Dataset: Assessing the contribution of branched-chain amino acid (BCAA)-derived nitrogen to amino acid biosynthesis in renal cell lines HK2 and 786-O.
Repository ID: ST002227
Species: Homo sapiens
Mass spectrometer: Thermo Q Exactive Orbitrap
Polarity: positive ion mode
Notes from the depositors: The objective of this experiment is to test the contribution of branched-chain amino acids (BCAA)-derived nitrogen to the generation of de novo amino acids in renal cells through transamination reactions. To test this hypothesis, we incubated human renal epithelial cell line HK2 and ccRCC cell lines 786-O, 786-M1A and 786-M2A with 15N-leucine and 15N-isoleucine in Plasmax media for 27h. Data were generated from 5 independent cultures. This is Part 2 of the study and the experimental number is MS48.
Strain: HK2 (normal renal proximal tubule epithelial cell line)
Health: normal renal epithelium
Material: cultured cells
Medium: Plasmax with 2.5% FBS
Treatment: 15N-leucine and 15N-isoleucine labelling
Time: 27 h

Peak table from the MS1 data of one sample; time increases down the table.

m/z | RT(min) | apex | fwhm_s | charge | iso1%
309.202 | 5.46 | 3.1e5 | 61 | - | -
612.179 | 5.46 | 8.9e4 | 50 | - | -
172.096 | 5.50 | 2.6e5 | 94 | - | -
350.986 | 5.50 | 1.1e5 | 31 | - | -
148.096 | 5.52 | 3.7e5 | 36 | - | -
139.017 | 5.55 | 3.8e5 | 89 | - | -
98.984 | 5.57 | 5.5e5 | 5 | - | -
142.086 | 5.57 | 1.3e5 | 76 | - | -
145.985 | 5.59 | 4.4e5 | 169 | - | -
172.132 | 5.59 | 1.1e5 | 33 | - | -
145.979 | 5.59 | 9.0e4 | 48 | - | -
125.130 | 5.61 | 4.9e5 | 6 | - | -
98.984 | 5.63 | 5.2e5 | 9 | - | -
200.200 | 5.63 | 1.1e5 | 74 | - | -
225.122 | 5.63 | 1.0e5 | 66 | - | -
167.106 | 5.63 | 9.5e4 | 40 | - | -
173.091 | 5.65 | 4.5e5 | 49 | - | -
142.122 | 5.65 | 2.0e5 | 94 | - | -
444.085 | 5.65 | 1.8e5 | 23 | - | -
142.116 | 5.65 | 1.1e5 | 76 | - | -
151.111 | 5.65 | 9.2e4 | 40 | - | -
185.128 | 5.67 | 1.2e5 | 72 | - | -
123.040 | 5.67 | 1.0e5 | 75 | - | -
100.112 | 5.69 | 1.1e6 | 26 | - | -
118.090 | 5.69 | 1.3e5 | 12 | - | -
202.042 | 5.69 | 1.1e5 | 10 | - | -
261.159 | 5.69 | 1.0e5 | 67 | - | -
109.064 | 5.69 | 9.4e4 | 64 | - | -
172.115 | 5.72 | 6.2e5 | 247 | - | -
257.073 | 5.72 | 2.6e5 | 17 | - | -
203.138 | 5.72 | 1.8e5 | 24 | - | -
446.082 | 5.72 | 1.6e5 | 26 | - | -
210.092 | 5.72 | 1.5e5 | 15 | - | -
283.164 | 5.72 | 1.1e5 | 73 | - | -
126.139 | 5.74 | 8.1e5 | 18 | - | -
126.131 | 5.74 | 3.9e5 | 14 | - | -
128.106 | 5.74 | 1.6e5 | 90 | - | -
364.341 | 5.74 | 1.4e5 | 98 | - | -
404.299 | 5.74 | 1.3e5 | 18 | - | -
126.097 | 5.74 | 1.2e5 | 17 | - | -
166.107 | 5.76 | 8.2e5 | 18 | 1 | 8
193.133 | 5.76 | 1.6e5 | 85 | - | -
251.174 | 5.76 | 1.4e5 | 104 | - | -
139.086 | 5.76 | 1.0e5 | 12 | - | -
220.169 | 5.76 | 9.9e4 | 40 | - | -
215.163 | 5.76 | 9.3e4 | 15 | - | -
260.127 | 5.76 | 8.7e4 | 33 | - | -
227.200 | 5.76 | 8.7e4 | 76 | - | -
288.252 | 5.78 | 1.1e6 | 101 | 1 | 19
88.075 | 5.78 | 5.4e5 | 8 | - | -
126.141 | 5.78 | 5.4e5 | 20 | - | -
159.112 | 5.78 | 3.6e5 | 24 | - | -
232.190 | 5.78 | 3.0e5 | 96 | - | -
188.054 | 5.78 | 2.9e5 | 17 | - | -
212.105 | 5.78 | 2.6e5 | 32 | - | -
86.096 | 5.78 | 1.9e5 | 6 | - | -
412.349 | 5.78 | 1.9e5 | 22 | - | -
262.123 | 5.78 | 1.4e5 | 78 | - | -
126.143 | 5.78 | 1.3e5 | 19 | - | -
194.117 | 5.80 | 4.1e5 | 99 | - | -
196.080 | 5.80 | 3.7e5 | 46 | - | -
126.123 | 5.80 | 3.7e5 | 5 | - | -
454.132 | 5.80 | 3.3e5 | 20 | - | -
166.072 | 5.80 | 3.0e5 | 22 | - | -
191.110 | 5.80 | 2.8e5 | 105 | - | -
126.120 | 5.80 | 1.5e5 | 10 | - | -
162.049 | 5.80 | 1.3e5 | 18 | - | -
150.037 | 5.80 | 8.7e4 | 14 | - | -
126.174 | 5.82 | 1.9e5 | 17 | - | -
264.158 | 5.82 | 1.8e5 | 36 | - | -
117.067 | 5.82 | 1.8e5 | 5 | - | -
118.081 | 5.82 | 1.7e5 | 22 | - | -
198.088 | 5.82 | 1.5e5 | 22 | - | -
212.064 | 5.82 | 1.5e5 | 14 | - | -
126.148 | 5.82 | 1.5e5 | 13 | - | -
392.286 | 5.82 | 1.3e5 | 89 | - | -
198.112 | 5.82 | 1.3e5 | 60 | - | -
456.129 | 5.82 | 1.2e5 | 13 | - | -
126.129 | 5.82 | 1.0e5 | 26 | - | -
126.145 | 5.82 | 9.8e4 | 15 | - | -
127.133 | 5.84 | 3.2e5 | 18 | - | -
126.121 | 5.84 | 3.1e5 | 14 | - | -
101.059 | 5.84 | 1.6e5 | 100 | - | -
228.122 | 5.84 | 1.5e5 | 22 | - | -
240.170 | 5.84 | 1.5e5 | 78 | - | -
118.082 | 5.84 | 1.5e5 | 14 | - | -
188.127 | 5.84 | 9.4e4 | 17 | - | -
261.120 | 5.87 | 1.1e6 | 152 | - | -
452.135 | 5.87 | 3.4e5 | 23 | 1 | 20
130.086 | 5.87 | 3.2e5 | 46 | - | -
193.094 | 5.87 | 2.7e5 | 86 | - | -
170.099 | 5.87 | 2.7e5 | 20 | - | -
79.124 | 5.87 | 2.5e5 | 18 | - | -
212.086 | 5.87 | 2.5e5 | 29 | - | -
260.221 | 5.87 | 2.0e5 | 41 | - | -
306.180 | 5.87 | 2.0e5 | 31 | - | -
202.179 | 5.87 | 1.6e5 | 90 | - | -
302.146 | 5.87 | 1.4e5 | 61 | - | -
614.481 | 5.87 | 1.3e5 | 14 | - | -
143.081 | 5.87 | 1.2e5 | 81 | - | -
228.058 | 5.87 | 1.1e5 | 8 | - | -
270.147 | 5.87 | 1.1e5 | 6 | - | -
235.153 | 5.87 | 9.5e4 | 23 | - | -
356.216 | 5.89 | 5.8e5 | 18 | 1 | 25
212.060 | 5.89 | 1.1e5 | 17 | - | -
230.139 | 5.89 | 9.1e4 | 10 | - | -
237.169 | 5.89 | 9.0e4 | 28 | - | -
262.143 | 5.91 | 2.2e5 | 91 | - | -
103.124 | 5.91 | 2.1e5 | 18 | - | -
342.201 | 5.91 | 1.6e5 | 19 | - | -
224.127 | 5.91 | 1.2e5 | 9 | - | -
337.223 | 5.91 | 1.1e5 | 15 | - | -
508.345 | 5.91 | 1.0e5 | 18 | - | -
126.150 | 5.93 | 4.2e5 | 9 | - | -
316.283 | 5.93 | 3.0e5 | 45 | - | -
126.142 | 5.93 | 2.8e5 | 15 | - | -
213.093 | 5.93 | 2.3e5 | 37 | - | -
126.123 | 5.93 | 2.2e5 | 13 | - | -
168.166 | 5.93 | 1.4e5 | 18 | - | -
164.136 | 5.93 | 1.2e5 | 4 | - | -
126.127 | 5.93 | 1.0e5 | 17 | - | -
600.465 | 5.93 | 1.0e5 | 10 | - | -
175.057 | 5.95 | 5.5e5 | 9 | - | -
215.093 | 5.95 | 1.5e5 | 37 | - | -
292.034 | 5.95 | 1.3e5 | 18 | - | -
168.122 | 5.95 | 9.7e4 | 10 | - | -
146.165 | 5.97 | 1.6e5 | 93 | - | -
394.188 | 5.97 | 9.2e4 | 9 | - | -
286.016 | 5.97 | 9.0e4 | 11 | - | -
88.075 | 5.99 | 5.8e5 | 45 | - | -
98.984 | 5.99 | 5.8e5 | 17 | - | -
298.096 | 5.99 | 1.6e5 | 29 | - | -
212.081 | 5.99 | 1.3e5 | 9 | - | -
252.158 | 5.99 | 1.1e5 | 6 | - | -
179.127 | 5.99 | 8.9e4 | 6 | - | -
540.445 | 6.01 | 1.4e5 | 11 | - | -
89.059 | 6.01 | 1.1e5 | 18 | - | -
125.107 | 6.04 | 1.7e5 | 100 | - | -
139.050 | 6.04 | 1.5e5 | 9 | - | -
366.049 | 6.04 | 1.3e5 | 8 | - | -
277.947 | 6.06 | 1.6e5 | 15 | - | -
237.195 | 6.06 | 1.3e5 | 6 | - | -
383.216 | 6.06 | 1.2e5 | 66 | - | -
160.096 | 6.06 | 1.2e5 | 8 | - | -
220.177 | 6.06 | 1.1e5 | 9 | - | -
250.050 | 6.08 | 3.2e5 | 18 | - | -
444.067 | 6.10 | 8.5e5 | 25 | 1 | 22
355.205 | 6.10 | 2.9e5 | 27 | - | -
192.074 | 6.10 | 1.6e5 | 14 | - | -
439.380 | 6.10 | 1.5e5 | 6 | - | -
117.054 | 6.10 | 8.6e4 | 5 | - | -
100.112 | 6.12 | 1.1e6 | 39 | - | -
498.279 | 6.12 | 1.5e5 | 16 | - | -
95.060 | 6.14 | 1.7e5 | 6 | - | -
253.969 | 6.14 | 1.0e5 | 7 | - | -
116.078 | 6.16 | 8.8e5 | 10 | - | -
88.112 | 6.16 | 1.9e5 | 25 | - | -
80.049 | 6.16 | 1.7e5 | 6 | - | -
114.127 | 6.18 | 3.2e5 | 13 | - | -
506.346 | 6.18 | 2.5e5 | 25 | - | -
217.992 | 6.18 | 2.0e5 | 11 | - | -
239.148 | 6.18 | 1.7e5 | 24 | - | -
481.112 | 6.18 | 1.3e5 | 11 | - | -
388.225 | 6.20 | 2.1e5 | 16 | - | -
136.021 | 6.22 | 7.0e5 | 118 | - | -
82.052 | 6.22 | 2.4e5 | 10 | - | -
368.165 | 6.24 | 3.0e5 | 14 | - | -
232.136 | 6.24 | 2.5e5 | 9 | - | -
562.407 | 6.24 | 1.0e5 | 21 | - | -
90.091 | 6.26 | 3.5e5 | 35 | - | -
117.060 | 6.26 | 2.4e5 | 12 | - | -
98.060 | 6.28 | 2.8e5 | 29 | - | -
212.084 | 6.28 | 2.3e5 | 7 | - | -
253.115 | 6.33 | 8.9e5 | 20 | - | -
244.093 | 6.33 | 4.9e5 | 43 | - | -
158.094 | 6.33 | 3.7e5 | 14 | - | -
232.130 | 6.33 | 3.6e5 | 14 | - | -
272.024 | 6.33 | 2.2e5 | 11 | - | -
282.118 | 6.33 | 1.2e5 | 24 | - | -
328.153 | 6.35 | 4.0e5 | 9 | - | -
122.096 | 6.39 | 3.2e5 | 16 | - | -
156.983 | 6.39 | 3.0e5 | 11 | - | -
297.078 | 6.39 | 2.8e5 | 11 | - | -
204.122 | 6.39 | 1.5e5 | 12 | - | -
355.037 | 6.39 | 1.1e5 | 15 | - | -
442.070 | 6.41 | 8.1e5 | 29 | - | -
98.984 | 6.41 | 4.1e5 | 10 | - | -
214.098 | 6.41 | 4.1e5 | 24 | - | -
154.026 | 6.41 | 3.9e5 | 10 | - | -
275.951 | 6.41 | 3.2e5 | 12 | - | -
333.055 | 6.41 | 3.1e5 | 10 | - | -
117.054 | 6.41 | 2.6e5 | 21 | - | -
446.064 | 6.43 | 2.9e5 | 27 | - | -
117.080 | 6.43 | 1.9e5 | 12 | - | -
116.088 | 6.45 | 5.9e5 | 20 | - | -
119.078 | 6.45 | 2.7e5 | 24 | - | -
128.143 | 6.45 | 2.4e5 | 5 | - | -
277.948 | 6.45 | 1.3e5 | 10 | - | -
251.174 | 6.45 | 1.1e5 | 17 | - | -
202.179 | 6.45 | 9.5e4 | 29 | - | -
335.906 | 6.45 | 9.2e4 | 10 | - | -
151.096 | 6.47 | 3.0e5 | 41 | - | -
215.124 | 6.47 | 1.1e5 | 12 | - | -
333.909 | 6.47 | 1.0e5 | 24 | - | -
80.947 | 6.49 | 3.5e5 | 17 | - | -
240.141 | 6.51 | 5.6e5 | 26 | - | -
98.984 | 6.51 | 5.4e5 | 7 | - | -
116.038 | 6.51 | 3.8e5 | 11 | - | -
292.034 | 6.51 | 1.9e5 | 10 | - | -
116.106 | 6.53 | 1.1e6 | 5 | - | -
94.065 | 6.53 | 2.5e5 | 5 | - | -
400.242 | 6.53 | 1.8e5 | 30 | - | -
198.861 | 6.53 | 1.8e5 | 12 | - | -
87.044 | 6.53 | 1.6e5 | 14 | - | -
350.325 | 6.53 | 1.6e5 | 30 | - | -
256.820 | 6.53 | 1.5e5 | 4 | - | -
190.049 | 6.53 | 1.0e5 | 23 | - | -
89.071 | 6.53 | 1.0e5 | 12 | - | -
82.945 | 6.53 | 9.4e4 | 11 | - | -
108.080 | 6.55 | 2.5e5 | 9 | - | -
313.174 | 6.55 | 2.4e5 | 31 | - | -
332.184 | 6.55 | 2.4e5 | 35 | - | -
320.242 | 6.55 | 2.3e5 | 36 | - | -
123.055 | 6.55 | 1.7e5 | 24 | - | -
276.195 | 6.58 | 3.4e5 | 19 | - | -
140.010 | 6.58 | 2.6e5 | 39 | - | -
257.148 | 6.58 | 2.5e5 | 7 | - | -
113.107 | 6.58 | 2.4e5 | 15 | - | -
142.122 | 6.58 | 1.9e5 | 23 | - | -
316.283 | 6.58 | 1.9e5 | 12 | - | -
125.090 | 6.58 | 1.6e5 | 21 | - | -
212.083 | 6.60 | 2.9e5 | 14 | - | -
116.143 | 6.60 | 2.7e5 | 16 | - | -
172.096 | 6.60 | 2.0e5 | 25 | - | -
198.185 | 6.60 | 1.6e5 | 16 | - | -
130.086 | 6.60 | 1.5e5 | 24 | - | -
346.030 | 6.60 | 1.3e5 | 25 | - | -
196.864 | 6.60 | 1.3e5 | 10 | - | -
203.052 | 6.60 | 1.2e5 | 14 | - | -
300.200 | 6.60 | 1.1e5 | 12 | - | -
86.060 | 6.62 | 2.1e5 | 21 | - | -
198.088 | 6.62 | 1.8e5 | 9 | - | -
256.164 | 6.62 | 1.5e5 | 16 | - | -
262.143 | 6.62 | 1.4e5 | 21 | - | -
204.086 | 6.62 | 1.2e5 | 25 | - | -
316.775 | 6.62 | 1.0e5 | 5 | - | -
109.065 | 6.62 | 9.4e4 | 10 | - | -
139.017 | 6.62 | 8.8e4 | 19 | - | -
98.984 | 6.64 | 6.0e5 | 5 | - | -
212.103 | 6.64 | 2.0e5 | 24 | - | -
193.133 | 6.64 | 1.9e5 | 13 | - | -
205.096 | 6.64 | 1.8e5 | 15 | - | -
107.070 | 6.64 | 1.6e5 | 23 | - | -
247.165 | 6.64 | 1.5e5 | 7 | - | -
280.164 | 6.64 | 1.4e5 | 16 | - | -
188.070 | 6.64 | 1.4e5 | 14 | - | -
242.157 | 6.64 | 1.2e5 | 30 | - | -
228.122 | 6.64 | 1.1e5 | 10 | - | -
114.066 | 6.64 | 1.1e5 | 13 | - | -
166.097 | 6.66 | 1.9e5 | 25 | - | -
115.094 | 6.66 | 1.4e5 | 14 | - | -
97.039 | 6.66 | 1.2e5 | 16 | - | -
344.032 | 6.66 | 1.2e5 | 8 | - | -
314.778 | 6.66 | 1.1e5 | 15 | - | -
212.108 | 6.66 | 1.1e5 | 15 | - | -
127.139 | 6.66 | 1.1e5 | 15 | - | -
168.122 | 6.66 | 1.1e5 | 25 | - | -
128.070 | 6.66 | 1.0e5 | 24 | - | -
391.959 | 6.66 | 1.0e5 | 16 | - | -
173.092 | 6.66 | 9.1e4 | 15 | - | -
312.781 | 6.66 | 9.1e4 | 6 | - | -
212.125 | 6.68 | 1.4e5 | 33 | - | -
112.120 | 6.68 | 1.1e5 | 15 | - | -
101.107 | 6.68 | 9.1e4 | 10 | - | -
164.136 | 6.68 | 8.7e4 | 10 | - | -
98.984 | 6.70 | 4.5e5 | 8 | - | -
185.128 | 6.70 | 1.4e5 | 11 | - | -
240.169 | 6.70 | 1.3e5 | 17 | - | -
180.086 | 6.70 | 1.1e5 | 14 | - | -
200.007 | 6.72 | 1.6e5 | 11 | - | -
174.991 | 6.72 | 1.6e5 | 48 | - | -
313.982 | 6.72 | 1.5e5 | 23 | - | -
215.093 | 6.72 | 1.4e5 | 18 | - | -
132.101 | 6.72 | 1.4e5 | 19 | - | -
611.182 | 6.72 | 1.1e5 | 31 | - | -
392.286 | 6.72 | 1.1e5 | 30 | - | -
128.107 | 6.72 | 1.1e5 | 13 | - | -
220.177 | 6.72 | 1.0e5 | 19 | - | -
141.090 | 6.72 | 9.5e4 | 10 | - | -
206.101 | 6.72 | 9.4e4 | 14 | - | -
614.480 | 6.72 | 9.2e4 | 19 | - | -
114.127 | 6.74 | 2.4e5 | 16 | - | -
212.062 | 6.74 | 1.3e5 | 29 | - | -
101.059 | 6.74 | 1.2e5 | 35 | - | -
151.032 | 6.74 | 1.0e5 | 20 | - | -
336.309 | 6.76 | 1.1e5 | 14 | - | -
345.001 | 6.78 | 1.9e5 | 38 | - | -
346.998 | 6.78 | 1.1e5 | 30 | - | -
158.096 | 6.78 | 9.3e4 | 13 | - | -
180.159 | 6.81 | 1.4e5 | 23 | - | -
275.257 | 6.81 | 1.1e5 | 19 | - | -
165.113 | 6.83 | 1.1e5 | 24 | - | -
364.341 | 6.83 | 1.0e5 | 29 | - | -
716.022 | 6.85 | 6.1e5 | 45 | - | -
230.045 | 6.85 | 1.5e5 | 14 | - | -
449.046 | 6.85 | 1.4e5 | 10 | - | -
341.007 | 6.85 | 1.3e5 | 26 | - | -
439.381 | 6.85 | 9.7e4 | 24 | - | -
383.216 | 6.85 | 9.1e4 | 23 | - | -
102.091 | 6.87 | 4.8e5 | 28 | - | -
714.025 | 6.87 | 3.3e5 | 40 | - | -
388.226 | 6.87 | 9.4e4 | 30 | - | -
114.055 | 6.87 | 8.9e4 | 29 | - | -
136.075 | 6.89 | 9.0e5 | 5 | - | -
471.555 | 6.89 | 2.0e5 | 6 | - | -
724.010 | 6.89 | 1.6e5 | 31 | - | -
473.552 | 6.89 | 1.0e5 | 10 | - | -
84.044 | 6.91 | 1.0e6 | 13 | - | -
720.016 | 6.91 | 6.1e5 | 50 | - | -
344.041 | 6.91 | 2.7e5 | 29 | - | -
302.070 | 6.91 | 1.9e5 | 21 | - | -
498.055 | 6.91 | 1.7e5 | 19 | - | -
556.439 | 6.91 | 1.4e5 | 16 | - | -
228.268 | 6.91 | 1.3e5 | 13 | - | -
215.022 | 6.91 | 1.1e5 | 18 | - | -
613.048 | 6.91 | 1.0e5 | 11 | - | -
100.112 | 6.93 | 1.1e6 | 14 | - | -
502.013 | 6.93 | 1.3e5 | 37 | - | -
341.043 | 6.93 | 1.3e5 | 32 | - | -
549.062 | 6.93 | 1.2e5 | 15 | - | -
540.445 | 6.93 | 1.2e5 | 30 | - | -
502.049 | 6.93 | 1.1e5 | 30 | - | -
223.096 | 6.93 | 1.1e5 | 13 | - | -
290.001 | 6.93 | 1.1e5 | 17 | - | -
155.046 | 6.93 | 8.9e4 | 6 | - | -
506.008 | 6.95 | 1.7e5 | 6 | - | -
610.053 | 6.95 | 1.0e5 | 9 | - | -
389.055 | 6.97 | 5.9e5 | 30 | - | -
418.552 | 6.97 | 2.7e5 | 9 | - | -
552.557 | 6.97 | 1.2e5 | 8 | - | -
662.058 | 6.99 | 7.4e5 | 33 | - | -
601.066 | 6.99 | 2.3e5 | 10 | - | -
138.066 | 6.99 | 1.6e5 | 32 | - | -
337.049 | 6.99 | 1.6e5 | 9 | - | -
507.043 | 6.99 | 1.5e5 | 8 | - | -
554.554 | 6.99 | 1.3e5 | 12 | - | -
207.158 | 6.99 | 1.2e5 | 13 | - | -
558.049 | 6.99 | 1.2e5 | 11 | - | -
249.184 | 6.99 | 1.1e5 | 9 | - | -
181.037 | 7.01 | 3.4e5 | 25 | - | -
339.046 | 7.01 | 2.6e5 | 22 | - | -
504.010 | 7.01 | 2.1e5 | 33 | - | -
708.070 | 7.01 | 1.8e5 | 23 | - | -
78.785 | 7.01 | 1.7e5 | 32 | - | -
443.056 | 7.01 | 1.5e5 | 10 | - | -
177.054 | 7.01 | 1.4e5 | 33 | - | -
462.145 | 7.01 | 1.4e5 | 5 | - | -
79.671 | 7.01 | 1.4e5 | 30 | - | -
398.004 | 7.01 | 1.2e5 | 5 | - | -
611.052 | 7.04 | 3.0e5 | 30 | - | -
343.004 | 7.04 | 2.6e5 | 40 | - | -
79.673 | 7.04 | 1.8e5 | 30 | - | -
232.042 | 7.04 | 1.7e5 | 23 | - | -
470.557 | 7.04 | 1.2e5 | 9 | - | -
450.046 | 7.06 | 1.0e6 | 34 | - | -
551.059 | 7.06 | 7.1e5 | 29 | - | -
609.055 | 7.06 | 7.0e5 | 29 | - | -
555.053 | 7.06 | 6.3e5 | 20 | - | -
79.451 | 7.06 | 3.0e5 | 33 | - | -
79.449 | 7.06 | 2.3e5 | 33 | - | -
397.043 | 7.06 | 2.1e5 | 35 | - | -
666.052 | 7.06 | 1.9e5 | 15 | - | -
392.049 | 7.06 | 1.5e5 | 10 | - | -
87.044 | 7.06 | 1.5e5 | 6 | - | -
139.016 | 7.06 | 1.3e5 | 12 | - | -
85.027 | 7.06 | 9.0e4 | 15 | - | -
553.056 | 7.08 | 1.0e6 | 24 | - | -
104.070 | 7.08 | 1.0e6 | 10 | - | -
660.061 | 7.08 | 9.3e5 | 35 | - | -
658.064 | 7.08 | 8.6e5 | 35 | - | -
395.046 | 7.08 | 7.4e5 | 38 | - | -
550.061 | 7.08 | 6.7e5 | 29 | - | -
718.019 | 7.08 | 6.7e5 | 52 | - | -
198.010 | 7.08 | 4.2e5 | 42 | - | -
445.053 | 7.08 | 4.2e5 | 20 | - | -
664.054 | 7.08 | 4.0e5 | 27 | - | -
447.050 | 7.08 | 3.9e5 | 27 | - | -
79.227 | 7.08 | 3.1e5 | 34 | - | -
500.052 | 7.08 | 2.9e5 | 6 | - | -
419.550 | 7.08 | 2.8e5 | 12 | - | -
472.553 | 7.08 | 2.2e5 | 17 | - | -
611.182 | 7.08 | 1.7e5 | 10 | - | -
548.064 | 7.08 | 1.4e5 | 10 | - | -
179.040 | 7.10 | 9.3e5 | 30 | - | -
283.049 | 7.10 | 8.1e5 | 34 | - | -
556.052 | 7.10 | 5.2e5 | 24 | 1 | 42
98.984 | 7.10 | 4.3e5 | 9 | - | -
723.049 | 7.10 | 3.9e5 | 29 | - | -
79.007 | 7.10 | 3.0e5 | 33 | - | -
452.043 | 7.10 | 2.9e5 | 15 | - | -
